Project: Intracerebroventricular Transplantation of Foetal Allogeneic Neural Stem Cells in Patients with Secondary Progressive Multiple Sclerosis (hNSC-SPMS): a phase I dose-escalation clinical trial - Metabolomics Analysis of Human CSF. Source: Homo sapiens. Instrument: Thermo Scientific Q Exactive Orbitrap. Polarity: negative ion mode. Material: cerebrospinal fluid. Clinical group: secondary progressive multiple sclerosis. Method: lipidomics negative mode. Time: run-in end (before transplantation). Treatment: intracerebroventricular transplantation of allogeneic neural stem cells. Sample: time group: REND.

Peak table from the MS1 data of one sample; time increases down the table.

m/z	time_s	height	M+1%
431.123	81	2.3e4	-
201.322	81	1.7e4	-
127.050	81	1.7e4	-
746.138	81	1.4e4	-
218.129	81	1.2e4	-
184.134	81	1.1e4	-
189.124	81	1.0e4	-
239.445	81	1.1e5	-
223.121	81	5.6e4	-
248.079	81	4.6e4	-
497.167	81	3.0e4	-
269.013	81	2.5e4	-
279.172	81	2.3e4	-
200.082	81	1.9e4	-
143.045	81	6.1e4	-
129.054	81	1.9e4	-
169.061	81	1.6e4	-
393.963	81	1.4e4	-
498.093	81	1.3e4	-
146.965	82	6.2e4	-
151.087	82	4.8e4	-
270.146	82	2.4e4	-
233.129	82	2.3e4	-
156.102	82	2.0e4	-
239.165	82	1.9e4	-
447.082	82	1.8e4	-
270.215	82	1.6e4	-
159.032	82	1.2e4	-
131.035	82	1.2e4	-
194.130	82	1.1e4	-
155.090	82	1.1e4	-
160.051	82	1.1e4	-
137.071	82	9.6e4	-
150.066	82	9.2e4	8
343.037	82	7.9e4	-
223.133	82	4.6e4	-
255.196	82	3.0e4	-
253.155	82	2.7e4	-
253.217	82	2.5e4	-
238.990	82	2.4e4	-
176.980	82	1.3e4	-
182.101	82	1.2e4	-
168.085	82	1.1e4	-
594.123	83	2.7e4	-
244.155	83	1.3e4	-
155.061	83	9.2e3	-
136.076	83	8.6e3	-
155.107	83	8.5e3	-
377.058	83	3.8e4	-
231.134	83	2.4e4	-
141.052	83	1.1e4	-
319.034	84	9.5e4	-
226.987	84	6.6e4	-
255.055	84	2.4e4	-
252.135	84	2.1e4	-
284.031	84	1.9e4	-
277.167	84	1.5e4	-
595.100	84	1.4e4	-
178.087	84	1.3e4	-
178.098	84	9.8e4	-
247.120	84	1.8e4	-
133.076	84	1.1e4	-
226.144	84	3.0e4	-
308.162	84	2.5e4	-
281.187	84	2.0e4	-
306.182	84	1.4e4	-
284.170	84	1.4e4	-
202.108	84	1.4e4	-
143.045	85	7.1e4	-
211.109	85	6.6e4	-
167.082	85	6.0e4	-
219.113	85	3.0e4	-
176.092	85	1.2e4	-
134.060	85	1.1e4	-
147.066	85	1.0e4	-
184.134	85	9.8e3	-
214.098	85	9.7e3	-
137.071	85	1.0e5	-
148.076	85	4.4e4	-
201.061	85	3.2e4	-
228.205	85	2.1e4	-
126.055	85	1.6e4	-
144.102	85	1.4e4	-
146.081	85	1.3e4	-
126.904	85	1.2e4	-
466.111	85	1.1e4	-
153.102	86	8.7e4	-
149.071	86	7.4e4	10
459.203	86	4.2e4	-
168.019	86	2.7e4	-
168.066	86	2.3e4	-
281.151	86	2.0e4	-
316.058	86	1.3e4	-
341.208	86	1.2e4	-
187.133	86	1.0e4	-
221.129	86	5.4e4	-
291.125	86	3.5e4	-
209.030	87	8.9e4	-
197.129	87	4.7e4	-
134.071	87	8.5e3	-
381.071	87	8.4e4	-
151.005	87	6.1e4	-
179.118	87	1.7e4	-
223.677	87	5.8e4	-
204.026	87	3.6e4	-
373.063	87	2.5e4	-
154.106	87	1.3e4	-
143.045	88	5.6e4	-
395.244	88	5.0e4	-
262.156	88	4.8e4	-
142.086	88	2.0e4	-
142.050	88	1.8e4	-
238.676	88	9.1e4	-
261.042	88	9.1e4	-
430.685	88	2.8e4	-
376.988	88	2.3e4	-
152.967	88	1.5e4	-
335.570	89	8.3e4	-
344.039	89	2.7e4	-
219.007	89	2.6e4	-
280.167	89	2.6e4	-
154.050	89	2.5e4	-
192.981	89	2.4e4	-
158.081	89	2.3e4	-
400.944	89	1.5e4	-
202.029	89	8.8e4	-
169.097	89	7.5e4	-
221.048	89	7.3e4	-
206.996	89	7.2e4	-
355.998	89	5.0e4	-
243.036	89	5.0e4	-
289.167	89	3.9e4	-
355.001	89	3.2e4	-
225.757	89	2.7e4	-
403.053	89	2.2e4	-
179.093	89	2.1e4	-
174.001	89	1.7e4	-
422.849	89	1.6e4	-
157.051	89	1.6e4	-
143.045	90	7.9e4	-
150.008	90	7.6e4	-
242.039	90	5.4e4	-
222.318	90	3.8e4	-
214.144	90	2.9e4	-
316.057	90	2.2e4	-
196.108	90	1.9e4	-
182.118	90	1.4e4	-
157.035	90	4.6e4	-
188.129	90	3.8e4	-
227.004	90	3.7e4	-
235.145	90	2.6e4	-
132.044	90	2.5e4	-
196.097	90	2.5e4	-
275.151	90	2.4e4	-
200.128	90	1.6e4	-
133.076	90	9.6e3	-
160.087	90	9.1e3	-
238.969	90	3.5e4	-
497.168	90	2.2e4	-
168.113	90	1.7e4	-
231.125	90	1.7e4	-
173.118	90	1.7e4	-
335.975	90	1.6e4	-
179.056	90	1.3e4	-
140.070	91	8.5e4	-
149.071	91	7.6e4	-
283.086	91	7.0e4	-
161.045	91	6.0e4	-
148.076	91	5.8e4	-
228.124	91	3.1e4	-
194.118	91	2.2e4	-
136.050	91	1.6e4	-
156.066	91	1.5e4	-
149.060	91	1.4e4	-
138.074	91	1.1e4	-
209.129	91	6.9e4	-
307.159	91	3.2e4	-
246.125	91	2.9e4	-
281.151	91	2.7e4	-
180.113	91	2.1e4	-
499.091	91	1.9e4	-
171.019	91	1.8e4	-
168.002	91	1.8e4	-
187.097	91	1.8e4	-
144.102	91	1.8e4	-
249.135	92	2.4e4	-
225.160	92	2.3e4	-
374.992	92	1.7e4	-
167.118	92	1.4e4	-
127.050	92	1.2e4	-
129.055	92	1.1e4	-
171.077	92	1.0e4	-
236.977	92	4.4e4	-
211.133	92	2.7e4	-
144.056	92	2.0e4	-
160.097	92	1.6e4	-
158.035	92	1.0e4	-
153.102	92	8.2e4	13
187.009	92	7.2e4	-
429.301	92	4.7e4	-
131.060	92	2.1e4	-
248.080	92	2.1e4	-
219.125	92	1.8e4	-
284.170	92	1.7e4	-
187.087	92	1.6e4	-
150.066	93	8.9e4	-
260.141	93	2.7e4	-
189.007	93	1.5e4	-
158.126	93	1.5e4	-
176.980	93	1.4e4	-
237.136	93	1.3e4	-
130.086	93	1.2e4	-
137.071	93	1.0e5	-
164.082	93	8.2e4	-
163.087	93	7.4e4	-
223.120	93	5.6e4	-
176.082	93	5.4e4	-
255.135	93	3.8e4	-
263.152	93	1.9e4	-
300.044	93	1.3e4	-
204.903	93	1.3e4	-
139.050	93	1.2e4	-
365.032	94	2.1e4	-
377.986	94	2.0e4	-
200.082	94	1.4e4	-
311.223	94	1.1e4	-
128.034	94	9.6e3	-
302.006	94	1.5e4	-
297.182	94	1.3e4	-
301.167	94	1.2e4	-
425.040	94	9.0e3	-
251.140	95	1.6e4	-
215.093	95	1.5e4	-
302.023	95	1.3e4	-
169.061	95	1.2e4	-
250.145	95	1.0e4	-
253.120	95	9.5e3	-
159.102	95	8.7e3	-
146.024	95	8.0e3	-
392.965	95	7.8e3	-
241.119	95	1.7e4	-
497.168	95	1.1e4	-
298.177	95	8.9e3	-
167.082	96	5.7e4	-
222.937	96	1.4e4	-
208.950	96	1.3e4	-
272.141	96	9.3e3	-
177.967	96	1.4e4	-
287.152	96	1.1e4	-
252.161	96	8.7e3	-
226.007	97	4.0e4	-
306.182	97	1.0e4	-
185.081	97	1.1e4	-
138.074	97	9.2e3	-
240.136	97	8.5e3	-
143.990	97	7.9e3	-
262.203	97	7.6e3	-
373.185	98	4.6e4	35
189.979	98	1.1e4	-
214.098	98	1.0e4	-
441.018	98	9.5e3	-
283.228	98	9.3e3	-
264.182	98	9.3e3	-
307.192	98	7.0e4	26
157.061	98	1.8e4	-
343.192	98	8.8e3	-
523.081	98	1.2e4	-
169.086	98	1.2e4	-
226.120	98	1.1e4	-
282.146	98	1.0e4	-
201.124	98	8.1e3	-
278.188	99	1.3e4	-
218.129	99	1.2e4	-
508.121	99	1.1e4	-
524.112	99	1.1e4	-
179.056	99	9.0e3	-
235.109	99	9.5e3	-
223.376	100	7.1e4	-
222.684	100	3.2e4	-
391.286	100	2.3e4	-
213.124	100	2.1e4	-
238.678	100	2.1e4	-
383.069	100	1.5e4	-
345.069	100	1.3e4	-
184.009	100	1.2e4	-
149.060	100	9.9e3	-
303.075	100	9.7e3	-
395.069	101	8.1e4	36
317.072	101	7.2e4	-
173.024	101	4.1e4	-
239.445	101	4.1e4	-
174.954	101	1.3e4	-
134.060	101	1.3e4	-
378.984	101	1.2e4	-
285.027	101	1.2e4	-
172.142	101	1.1e4	-
168.002	101	1.1e4	-
299.621	101	9.5e3	-
159.944	101	5.5e4	-
135.047	101	5.4e4	-
313.658	101	4.5e4	-
349.056	101	3.9e4	-
297.582	101	3.8e4	-
179.903	101	3.7e4	-
367.213	101	3.4e4	-
309.175	101	3.2e4	-
430.017	101	2.0e4	-
250.120	101	2.0e4	-
351.052	101	1.7e4	-
195.077	101	1.1e4	-
277.156	101	1.1e4	-
158.857	101	1.0e4	-
284.991	101	8.9e3	-
316.057	102	7.1e4	-
301.041	102	4.9e4	-
317.055	102	4.2e4	-
238.990	102	2.1e4	-
284.031	102	1.5e4	-
244.156	102	1.5e4	-
194.082	102	1.2e4	-
585.263	102	1.2e4	-
278.188	102	1.1e4	-
214.189	102	1.0e4	-
291.125	102	9.3e3	-
524.136	102	1.5e4	-
208.097	102	1.1e4	-
305.023	102	1.1e4	-
287.994	102	9.2e3	-
257.151	102	1.8e4	-
287.062	102	1.3e4	-
241.003	102	1.1e4	-
233.155	103	1.0e5	19
237.161	103	1.2e4	-
308.198	103	1.4e4	-
240.161	103	1.1e4	-
225.149	103	1.1e4	-
353.200	104	2.2e4	-
229.109	104	1.7e4	-
159.055	104	1.2e4	-
217.098	104	8.9e3	-
259.121	104	1.2e4	-
525.250	104	6.1e4	-
237.044	104	1.5e4	-
329.074	104	1.3e4	-
313.176	104	1.2e4	-
459.203	105	4.1e4	36
397.227	105	1.8e4	-
313.165	105	1.7e4	-
498.094	105	1.7e4	-
297.581	105	1.4e4	-
358.014	105	1.2e4	-
149.060	105	8.4e3	-
239.445	105	2.6e4	-
449.174	105	1.9e4	-
313.657	105	1.4e4	-
278.151	105	1.4e4	-
238.120	105	1.3e4	-
142.086	105	1.1e4	-
315.022	106	1.5e4	-
249.124	106	1.4e4	-
195.077	106	1.0e4	-
219.125	106	9.6e3	-
395.244	106	5.2e4	32
508.122	106	1.3e4	-
276.172	106	9.9e3	-
291.125	107	2.5e4	-
208.097	107	1.0e4	-
163.060	107	9.9e3	-
526.253	107	2.9e4	-
194.981	107	1.2e4	-
238.892	107	1.1e4	-
416.020	108	2.9e4	-
243.060	108	1.5e4	-
523.082	108	1.3e4	-
178.087	108	1.2e4	-
381.072	108	9.1e4	35
209.067	108	4.8e4	-
239.445	108	4.7e4	-
177.077	108	3.1e4	-
287.062	108	2.5e4	-
169.016	108	2.2e4	-
299.621	108	2.1e4	-
238.677	108	1.7e4	-
244.155	108	1.6e4	-
273.136	108	9.5e3	-
224.032	109	1.1e5	-
238.672	109	3.8e4	-
286.065	109	2.7e4	-
298.539	109	1.7e4	-
168.002	109	1.7e4	-
719.344	109	1.1e4	-
160.097	109	1.1e4	-
307.159	109	3.1e4	-
450.044	109	1.9e4	-
226.120	109	1.6e4	-
393.963	109	1.4e4	-
451.041	109	1.2e4	-
282.183	109	1.0e4	-
253.120	109	1.0e4	-
377.004	110	8.2e4	31
